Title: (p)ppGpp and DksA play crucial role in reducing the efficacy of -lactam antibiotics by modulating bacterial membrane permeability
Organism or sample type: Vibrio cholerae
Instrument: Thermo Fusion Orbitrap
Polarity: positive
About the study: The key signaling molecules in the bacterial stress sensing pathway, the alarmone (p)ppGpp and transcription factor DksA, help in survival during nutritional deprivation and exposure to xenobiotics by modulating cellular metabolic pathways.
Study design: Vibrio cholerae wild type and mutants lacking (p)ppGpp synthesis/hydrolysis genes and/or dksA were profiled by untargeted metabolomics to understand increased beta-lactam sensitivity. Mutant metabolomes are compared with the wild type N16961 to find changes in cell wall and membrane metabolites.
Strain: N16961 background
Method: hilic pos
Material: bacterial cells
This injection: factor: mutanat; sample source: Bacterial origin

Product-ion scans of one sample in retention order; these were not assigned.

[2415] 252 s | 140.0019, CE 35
#,m/z,height
1,56.8906,0.34
2,65.0441,0.40
3,69.0338,0.32
4,93.0452,0.97
5,121.0401,1.00

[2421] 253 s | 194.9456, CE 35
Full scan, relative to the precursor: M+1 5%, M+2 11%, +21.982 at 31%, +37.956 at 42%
#,m/z,height
1,90.0902,0.95
2,93.9770,1.00
3,105.9591,0.96
4,164.2028,0.91

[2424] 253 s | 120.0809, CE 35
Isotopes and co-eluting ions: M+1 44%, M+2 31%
#,m/z,height
1,67.9372,0.13
2,95.0495,0.26
3,103.0549,0.94
4,120.0813,1.00

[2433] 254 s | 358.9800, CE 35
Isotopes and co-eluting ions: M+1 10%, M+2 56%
#,m/z,height
1,59.9905,0.23
2,62.0734,0.12
3,88.0220,0.56
4,108.9224,0.11
5,116.0535,1.00
6,171.0528,0.11
7,171.1018,0.11
8,196.1105,0.13
9,225.0402,0.12
10,229.9744,0.25
11,238.0698,0.11
12,357.3677,0.12
13,358.9811,0.68

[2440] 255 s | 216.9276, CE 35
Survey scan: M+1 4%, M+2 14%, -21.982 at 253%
#,m/z,height
1,55.1601,0.24
2,71.9732,0.26
3,96.5495,0.25
4,107.2468,0.25
5,133.4795,0.23
6,137.7100,0.26
7,139.2046,0.25
8,171.8683,0.26
9,173.5472,1.00
10,209.3951,0.24

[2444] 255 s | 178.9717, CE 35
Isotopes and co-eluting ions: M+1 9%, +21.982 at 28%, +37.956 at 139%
#,m/z,height
1,53.1847,0.42
2,54.3633,0.48
3,57.6371,0.52
4,62.7788,0.51
5,65.6118,0.46
6,75.2611,0.54
7,104.2040,0.45
8,110.6781,0.52
9,113.4928,0.50
10,173.5479,1.00
11,177.0521,0.45

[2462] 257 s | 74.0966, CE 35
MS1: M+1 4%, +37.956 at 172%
#,m/z,height
1,67.0781,0.06
2,69.9664,0.06
3,72.1541,0.06
4,74.0969,1.00

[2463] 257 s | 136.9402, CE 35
#,m/z,height
1,51.0497,0.30
2,91.8759,0.31
3,92.0246,0.58
4,99.0184,0.28
5,105.8853,0.28
6,119.0356,1.00

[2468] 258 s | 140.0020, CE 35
#,m/z,height
1,53.7207,0.51
2,63.8252,0.58
3,65.6213,0.55
4,69.0337,1.00
5,90.4660,0.65
6,97.0309,0.59
7,101.8829,0.50
8,114.7601,0.53

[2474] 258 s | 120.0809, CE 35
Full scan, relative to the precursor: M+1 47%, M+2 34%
#,m/z,height
1,77.0388,0.25
2,91.0547,0.14
3,95.0496,0.17
4,103.0547,0.66
5,120.0815,1.00

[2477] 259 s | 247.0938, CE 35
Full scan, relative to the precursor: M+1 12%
#,m/z,height
1,112.8962,0.16
2,114.8934,0.12
3,136.0624,1.00
4,247.0945,0.13

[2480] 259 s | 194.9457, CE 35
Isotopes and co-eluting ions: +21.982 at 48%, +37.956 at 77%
#,m/z,height
1,78.0329,0.88
2,125.0620,0.73
3,135.0439,1.00
4,173.0311,0.86

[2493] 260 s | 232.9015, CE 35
#,m/z,height
1,57.0339,1.00
2,58.3474,0.06
3,59.0495,0.40
4,114.3808,0.05
5,142.4622,0.06
6,177.7561,0.06
7,196.2526,0.06
8,211.7167,0.06

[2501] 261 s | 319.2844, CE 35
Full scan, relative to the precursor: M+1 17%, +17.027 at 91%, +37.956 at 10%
#,m/z,height
1,59.0494,0.31
2,69.0224,0.16
3,87.0189,0.17
4,112.8963,1.00
5,114.8742,0.17
6,257.1923,0.17
7,260.8611,0.19

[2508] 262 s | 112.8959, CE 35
#,m/z,height
1,92.9491,0.29
2,112.8960,1.00

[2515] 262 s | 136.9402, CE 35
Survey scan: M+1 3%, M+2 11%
#,m/z,height
1,81.0703,0.57
2,94.0404,0.51
3,111.0591,0.53
4,119.0357,1.00

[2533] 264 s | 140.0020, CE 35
#,m/z,height
1,65.7051,0.66
2,69.0339,1.00
3,84.2336,0.66
4,86.2959,1.00
5,89.6062,0.82
6,91.1695,0.69
7,100.3161,0.97
8,108.5154,0.67
9,108.8249,0.91
10,123.9598,0.74

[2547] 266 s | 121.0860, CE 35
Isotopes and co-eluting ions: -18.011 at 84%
#,m/z,height
1,80.0499,1.00
2,118.1198,0.87
3,121.0845,0.99

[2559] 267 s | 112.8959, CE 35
#,m/z,height
1,69.0452,0.27
2,69.0818,0.25
3,77.0343,0.31
4,95.0245,0.57
5,112.8962,1.00

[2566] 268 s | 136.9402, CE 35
#,m/z,height
1,53.9850,0.30
2,78.0042,0.28
3,81.0702,0.66
4,95.0861,0.42
5,99.9127,0.32
6,102.9450,0.29
7,119.0356,1.00

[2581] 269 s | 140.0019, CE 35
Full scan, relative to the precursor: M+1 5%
#,m/z,height
1,52.6730,0.91
2,57.2617,0.82
3,69.6005,0.97
4,71.3678,0.81
5,80.5734,0.98
6,96.6740,1.00
7,114.3577,0.88
8,123.9206,0.78
9,126.6535,0.92

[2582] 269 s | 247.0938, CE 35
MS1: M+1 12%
#,m/z,height
1,112.8963,0.25
2,114.8933,0.11
3,136.0623,1.00
4,247.0947,0.15

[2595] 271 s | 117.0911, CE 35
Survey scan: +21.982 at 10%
#,m/z,height
1,50.2481,0.17
2,56.3406,0.13
3,67.2841,0.18
4,70.0654,0.15
5,72.0447,0.53
6,72.0812,1.00
7,84.3529,0.16

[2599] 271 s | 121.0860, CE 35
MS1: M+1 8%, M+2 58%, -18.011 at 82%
#,m/z,height
1,62.0449,0.70
2,74.0305,0.73
3,77.0389,0.82
4,87.9341,0.68
5,103.0543,0.73
6,103.9489,0.66
7,121.0842,1.00

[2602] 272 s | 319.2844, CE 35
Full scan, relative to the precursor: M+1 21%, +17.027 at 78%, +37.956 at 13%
#,m/z,height
1,59.0494,0.18
2,60.8888,0.15
3,79.0197,0.17
4,110.0674,0.17
5,112.8963,1.00
6,229.0916,0.17
7,285.1250,0.18
8,299.0012,0.21

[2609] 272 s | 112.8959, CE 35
#,m/z,height
1,55.9698,0.29
2,83.0986,0.29
3,112.8960,1.00

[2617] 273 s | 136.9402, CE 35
#,m/z,height
1,76.0150,0.35
2,78.8892,0.41
3,110.9947,0.38
4,119.0357,1.00

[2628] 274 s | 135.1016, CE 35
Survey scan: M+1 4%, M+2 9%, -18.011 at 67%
#,m/z,height
1,60.2651,0.84
2,65.7947,0.81
3,68.8516,0.75
4,71.6740,0.80
5,85.6706,0.91
6,124.3150,1.00

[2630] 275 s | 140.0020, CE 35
#,m/z,height
1,65.6223,0.94
2,75.7288,0.91
3,98.2915,1.00
4,100.5749,1.00
5,120.8138,0.96

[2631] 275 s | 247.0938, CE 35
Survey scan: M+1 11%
#,m/z,height
1,112.8964,0.22
2,114.8935,0.14
3,136.0624,1.00
4,136.9838,0.04
5,158.8258,0.04
6,247.0944,0.16

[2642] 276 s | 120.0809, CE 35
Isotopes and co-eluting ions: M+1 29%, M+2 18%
#,m/z,height
1,77.0389,0.28
2,87.0486,0.10
3,91.0547,0.20
4,93.0703,0.21
5,95.0496,0.23
6,103.0548,0.93
7,115.0106,0.11
8,120.0814,1.00

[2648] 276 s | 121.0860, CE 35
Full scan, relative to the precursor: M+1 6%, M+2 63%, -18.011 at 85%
#,m/z,height
1,62.6358,0.77
2,65.3667,0.79
3,66.1102,0.93
4,73.4563,0.81
5,80.0498,1.00
6,84.1363,0.84
7,101.5941,0.99
8,121.0844,0.83

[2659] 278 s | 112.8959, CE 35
#,m/z,height
1,54.9578,0.29
2,57.0636,0.34
3,64.9539,0.29
4,76.0043,0.33
5,95.0245,0.37
6,103.8686,0.32
7,112.8961,1.00

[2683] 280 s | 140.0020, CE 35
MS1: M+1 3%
#,m/z,height
1,50.0219,0.89
2,69.0339,1.00
3,81.0509,0.99
4,82.8905,0.90

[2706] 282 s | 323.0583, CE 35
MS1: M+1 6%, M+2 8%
#,m/z,height
1,89.0600,0.72
2,103.0943,0.33
3,112.8960,1.00
4,114.8935,0.89
5,118.1082,0.27
6,120.8778,0.25
7,149.9763,0.39
8,149.9921,0.40
9,149.9999,0.33
10,158.0308,0.32
11,211.8185,0.33
12,215.9270,0.24
13,320.2842,0.29
14,323.0580,0.71

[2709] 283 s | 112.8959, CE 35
#,m/z,height
1,72.8861,0.43
2,80.0849,0.35
3,112.8961,1.00

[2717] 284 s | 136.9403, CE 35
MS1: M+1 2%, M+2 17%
#,m/z,height
1,94.0401,0.32
2,96.0196,0.27
3,119.0356,1.00

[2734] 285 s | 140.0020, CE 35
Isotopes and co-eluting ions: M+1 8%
#,m/z,height
1,51.7419,0.76
2,53.1387,0.77
3,64.7331,0.74
4,92.7090,0.75
5,100.1507,0.75
6,129.8564,1.00

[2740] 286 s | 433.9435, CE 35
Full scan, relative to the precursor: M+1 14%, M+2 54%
#,m/z,height
1,59.0607,0.54
2,81.9936,0.14
3,90.9890,0.13
4,112.8964,0.31
5,149.9732,0.15
6,149.9810,0.24
7,150.0128,0.15
8,216.8651,0.17
9,243.9070,0.15
10,252.8568,0.16
11,360.0118,1.00

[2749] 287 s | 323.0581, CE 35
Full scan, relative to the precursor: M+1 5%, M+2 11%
#,m/z,height
1,89.0602,0.31
2,112.8962,0.33
3,114.8937,0.62
4,235.1595,0.24
5,243.2919,0.24
6,323.0594,1.00

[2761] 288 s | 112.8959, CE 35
#,m/z,height
1,62.0336,0.27
2,95.0243,0.37
3,112.8961,1.00

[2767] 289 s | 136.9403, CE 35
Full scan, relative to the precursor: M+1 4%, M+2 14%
#,m/z,height
1,67.0547,0.29
2,81.0702,0.46
3,92.0247,0.44
4,92.0491,0.26
5,105.9335,0.26
6,110.0354,0.38
7,119.0357,1.00
8,121.0896,0.29

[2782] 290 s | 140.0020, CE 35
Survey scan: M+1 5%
#,m/z,height
1,69.0339,1.00
2,70.8883,0.90
3,78.8181,0.79
4,95.5456,0.72
5,114.4426,0.77
6,116.3018,0.98
7,135.0974,0.71
8,138.1867,0.69

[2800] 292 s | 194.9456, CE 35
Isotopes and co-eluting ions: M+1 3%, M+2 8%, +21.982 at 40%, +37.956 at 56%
#,m/z,height
1,59.0495,0.48
2,107.0501,0.44
3,135.0444,1.00
4,154.9614,0.37

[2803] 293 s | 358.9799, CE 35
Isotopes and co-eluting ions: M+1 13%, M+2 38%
#,m/z,height
1,62.0011,0.07
2,80.8953,0.06
3,88.0222,0.48
4,116.0534,1.00
5,229.9737,0.15
6,358.9811,0.48

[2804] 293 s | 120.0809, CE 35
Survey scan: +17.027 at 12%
#,m/z,height
1,58.8917,0.68
2,89.8854,0.64
3,102.1365,0.82
4,103.0546,1.00
5,103.9339,0.62
6,120.0810,0.96

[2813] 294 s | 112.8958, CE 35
#,m/z,height
1,69.0450,0.50
2,88.0453,0.34
3,95.0007,0.44
4,95.0242,1.00
5,101.9806,0.34
6,112.8960,0.90

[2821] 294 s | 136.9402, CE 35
#,m/z,height
1,51.0208,0.37
2,81.0702,0.58
3,93.9570,0.33
4,119.0356,1.00
5,125.0371,0.33

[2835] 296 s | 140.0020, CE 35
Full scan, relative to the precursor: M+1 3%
#,m/z,height
1,55.3639,0.66
2,59.4063,0.63
3,66.7933,0.58
4,69.0338,1.00
5,69.8177,0.59
6,75.9254,0.68
7,93.1769,0.62
8,122.3392,0.72

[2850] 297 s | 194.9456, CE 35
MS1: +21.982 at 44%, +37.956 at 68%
#,m/z,height
1,59.0609,0.80
2,71.9523,0.95
3,104.0311,0.59
4,135.0446,1.00

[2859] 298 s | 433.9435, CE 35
#,m/z,height
1,59.0608,1.00
2,64.0278,0.12
3,112.8961,0.14
4,149.9701,0.13
5,149.9774,0.13
6,149.9934,0.20
7,150.0009,0.24
8,150.0086,0.13
9,150.8290,0.12
10,296.9999,0.13
11,359.3881,0.12
12,360.0126,0.81
13,370.8604,0.13

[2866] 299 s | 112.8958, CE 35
#,m/z,height
1,71.9953,0.54
2,88.0910,0.57
3,95.0243,0.66
4,112.8962,1.00

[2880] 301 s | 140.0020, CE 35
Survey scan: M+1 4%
#,m/z,height
1,53.9173,0.74
2,55.0171,0.84
3,69.0337,1.00
4,98.8852,0.83
5,116.0301,0.81

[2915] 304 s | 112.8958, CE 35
#,m/z,height
1,68.0134,0.29
2,95.0243,0.94
3,112.8961,1.00

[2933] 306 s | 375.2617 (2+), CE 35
#,m/z,height
1,72.0812,0.09
2,83.0497,1.00
3,84.0530,0.04
4,98.0969,0.06
5,116.0712,0.08
6,116.1075,0.14
7,158.1182,0.15
8,375.2633,0.06
9,591.4243,0.34
10,592.4278,0.12

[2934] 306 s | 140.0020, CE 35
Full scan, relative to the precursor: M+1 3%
#,m/z,height
1,54.0107,0.32
2,56.0120,0.31
3,69.0338,0.43
4,98.9846,1.00
5,131.0658,0.36

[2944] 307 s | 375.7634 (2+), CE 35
#,m/z,height
1,72.0812,0.08
2,83.0497,1.00
3,84.0530,0.04
4,98.0970,0.08
5,116.0712,0.08
6,116.1076,0.12
7,158.1182,0.16
8,591.4242,0.33
9,592.4283,0.10

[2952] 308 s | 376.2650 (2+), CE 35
#,m/z,height
1,72.0812,0.09
2,83.0496,1.00
3,84.0530,0.18
4,98.0970,0.07
5,112.8964,0.07
6,116.0713,0.07
7,116.1076,0.12
8,158.1182,0.15
9,159.1217,0.04
10,376.2615,0.24
11,591.4246,0.12
12,592.4279,0.31
13,593.4296,0.08

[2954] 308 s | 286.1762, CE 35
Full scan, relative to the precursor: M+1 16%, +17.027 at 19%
#,m/z,height
1,100.0761,0.91
2,112.8963,0.38
3,134.0049,0.30
4,140.9963,0.36
5,143.1184,0.38
6,158.0816,1.00
7,244.9352,0.33
8,286.1784,0.56

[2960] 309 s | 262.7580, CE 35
#,m/z,height
1,57.0701,0.08
2,59.0494,0.24
3,112.8963,1.00
4,114.8935,0.50

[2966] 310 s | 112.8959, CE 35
#,m/z,height
1,95.0246,0.41
2,112.8960,1.00

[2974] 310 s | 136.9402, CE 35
#,m/z,height
1,81.0700,0.33
2,94.0405,0.29
3,110.0354,0.47
4,119.0357,1.00

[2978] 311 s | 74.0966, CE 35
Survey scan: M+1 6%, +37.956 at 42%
#,m/z,height
1,57.0563,0.09
2,74.0969,1.00

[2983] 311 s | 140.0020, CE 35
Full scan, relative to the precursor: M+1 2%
#,m/z,height
1,65.9299,0.72
2,69.0338,1.00
3,90.0443,0.68
4,107.9886,0.79
5,111.8734,0.69
6,121.8707,0.76

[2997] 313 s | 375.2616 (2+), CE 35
#,m/z,height
1,51.7961,0.06
2,58.0653,0.07
3,63.7721,0.07
4,72.0811,0.11
5,83.0497,1.00
6,112.8963,0.10
7,116.0708,0.08
8,158.1181,0.17
9,371.4654,0.07
10,375.2637,0.07
11,591.4254,0.42
12,592.4277,0.11
13,617.2011,0.07
14,701.8782,0.06

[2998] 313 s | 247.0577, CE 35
#,m/z,height
1,98.9848,0.70
2,112.8963,0.53
3,114.8936,0.36
4,118.9088,0.06
5,136.0624,1.00
6,158.9847,0.06
7,173.0217,0.09
8,232.7562,0.07

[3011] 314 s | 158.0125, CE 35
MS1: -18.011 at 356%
#,m/z,height
1,58.0654,1.00
2,87.9975,0.76
3,115.8534,0.81

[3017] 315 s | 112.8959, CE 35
#,m/z,height
1,95.0241,0.36
2,112.8960,1.00

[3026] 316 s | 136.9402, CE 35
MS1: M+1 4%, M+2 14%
#,m/z,height
1,81.0702,0.87
2,119.0357,1.00

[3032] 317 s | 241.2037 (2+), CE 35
#,m/z,height
1,58.0655,1.00
2,81.0704,0.22
3,84.0812,0.06
4,98.9759,0.12
5,116.9863,0.04
6,123.1174,0.24
7,140.1441,0.06
8,241.2046,0.28
9,342.2654,0.45
10,343.2683,0.07

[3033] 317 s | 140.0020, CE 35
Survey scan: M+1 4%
#,m/z,height
1,52.9449,0.92
2,60.1157,0.80
3,60.7407,1.00
4,62.6526,0.86
5,70.4117,0.80
6,92.7488,0.81
7,128.9371,1.00

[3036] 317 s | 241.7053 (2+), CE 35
#,m/z,height
1,58.0655,1.00
2,59.0687,0.05
3,81.0703,0.23
4,84.0812,0.07
5,98.9758,0.11
6,123.1174,0.22
7,140.1441,0.07
8,173.5466,0.05
9,241.7058,0.11
10,342.2653,0.41
11,343.2684,0.10

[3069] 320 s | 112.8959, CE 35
#,m/z,height
1,103.0479,0.36
2,112.8961,1.00

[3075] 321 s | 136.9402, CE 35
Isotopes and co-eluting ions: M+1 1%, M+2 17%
#,m/z,height
1,60.0333,0.55
2,81.0703,0.88
3,81.0764,0.45
4,119.0356,1.00

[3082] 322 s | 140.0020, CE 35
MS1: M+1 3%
#,m/z,height
1,52.6103,0.83
2,54.4205,0.84
3,58.1240,0.84
4,67.0172,0.85
5,96.0822,0.86
6,96.7029,0.86
7,97.8221,1.00
8,124.9171,0.86

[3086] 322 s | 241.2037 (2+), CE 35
#,m/z,height
1,57.4560,0.07
2,58.0655,0.30
3,83.4471,0.06
4,98.9759,1.00
5,116.9865,0.36
6,123.1173,0.10
7,134.9969,0.11
8,140.0021,0.17
9,159.3237,0.06
10,169.6197,0.06
11,177.0076,0.23
12,241.2046,0.11
13,258.3656,0.07
14,342.2650,0.11

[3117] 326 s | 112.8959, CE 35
#,m/z,height
1,86.0214,0.58
2,94.0402,0.45
3,112.8961,1.00

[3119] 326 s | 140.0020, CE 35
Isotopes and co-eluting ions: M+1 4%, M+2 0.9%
#,m/z,height
1,61.0835,0.57
2,69.0338,1.00
3,70.0817,0.60
4,72.0487,0.56
5,78.9523,0.63

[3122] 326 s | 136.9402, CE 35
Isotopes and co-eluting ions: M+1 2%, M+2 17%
#,m/z,height
1,75.0769,0.37
2,81.0703,0.50
3,86.0104,0.30
4,95.0859,0.33
5,100.9064,0.26
6,103.8777,0.30
7,106.0560,0.34
8,116.8807,0.27
9,119.0356,1.00

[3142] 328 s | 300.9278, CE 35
#,m/z,height
1,54.2514,0.40
2,60.7008,0.47
3,84.4773,0.46
4,92.3023,0.56
5,112.8962,0.93
6,165.5057,0.50
7,173.5463,1.00
8,199.1993,0.45
9,202.6969,0.55
10,212.9093,0.48

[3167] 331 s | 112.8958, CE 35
#,m/z,height
1,97.9572,0.33
2,112.8961,1.00

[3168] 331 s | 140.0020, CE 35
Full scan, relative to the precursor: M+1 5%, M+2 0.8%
#,m/z,height
1,53.3280,0.80
2,65.4629,1.00
3,66.8834,0.91

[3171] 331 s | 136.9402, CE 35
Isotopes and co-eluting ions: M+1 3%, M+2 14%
#,m/z,height
1,92.0245,0.56
2,109.0841,0.53
3,119.0356,1.00

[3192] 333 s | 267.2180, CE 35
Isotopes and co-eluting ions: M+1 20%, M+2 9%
#,m/z,height
1,70.0655,0.38
2,84.1031,0.13
3,85.0672,0.14
4,112.8961,0.12
5,113.9986,0.16
6,114.0917,0.21
7,114.8934,0.19
8,157.1343,0.34
9,267.2188,1.00

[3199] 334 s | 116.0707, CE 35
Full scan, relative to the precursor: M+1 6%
#,m/z,height
1,70.0656,1.00
2,116.0712,0.10

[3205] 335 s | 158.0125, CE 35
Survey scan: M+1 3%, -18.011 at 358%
#,m/z,height
1,58.0654,0.37
2,70.0655,1.00
3,97.9206,0.20
4,116.0711,0.29

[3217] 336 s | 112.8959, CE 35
#,m/z,height
1,59.0835,0.36
2,95.0244,0.33
3,112.8963,1.00

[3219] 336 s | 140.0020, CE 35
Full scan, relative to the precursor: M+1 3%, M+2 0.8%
#,m/z,height
1,50.1943,0.86
2,57.4150,0.86
3,62.6541,0.87
4,68.6261,0.87
5,69.0337,1.00
6,70.6961,0.85
7,83.8215,0.74
8,91.6532,0.77
9,93.4847,0.95
10,96.1806,0.86
11,102.8557,0.90

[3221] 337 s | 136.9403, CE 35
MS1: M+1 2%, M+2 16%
#,m/z,height
1,51.9162,0.41
2,91.0546,1.00
3,92.0245,0.47
4,98.9993,0.56
5,119.0357,0.71
6,124.1514,0.45

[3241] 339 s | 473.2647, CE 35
#,m/z,height
1,59.0608,1.00
2,105.9405,0.07
3,112.8961,0.20
4,114.8934,0.14
5,123.1290,0.08
6,280.0267,0.07
7,322.2649,0.09
8,322.9706,0.12
9,380.7041,0.07
10,409.8264,0.07
11,439.3004,0.07
12,446.7559,0.08
13,468.2413,0.07

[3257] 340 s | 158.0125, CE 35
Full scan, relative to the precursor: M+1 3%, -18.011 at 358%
#,m/z,height
1,58.0654,0.47
2,65.0706,0.17
3,70.0656,1.00
4,116.0711,0.36
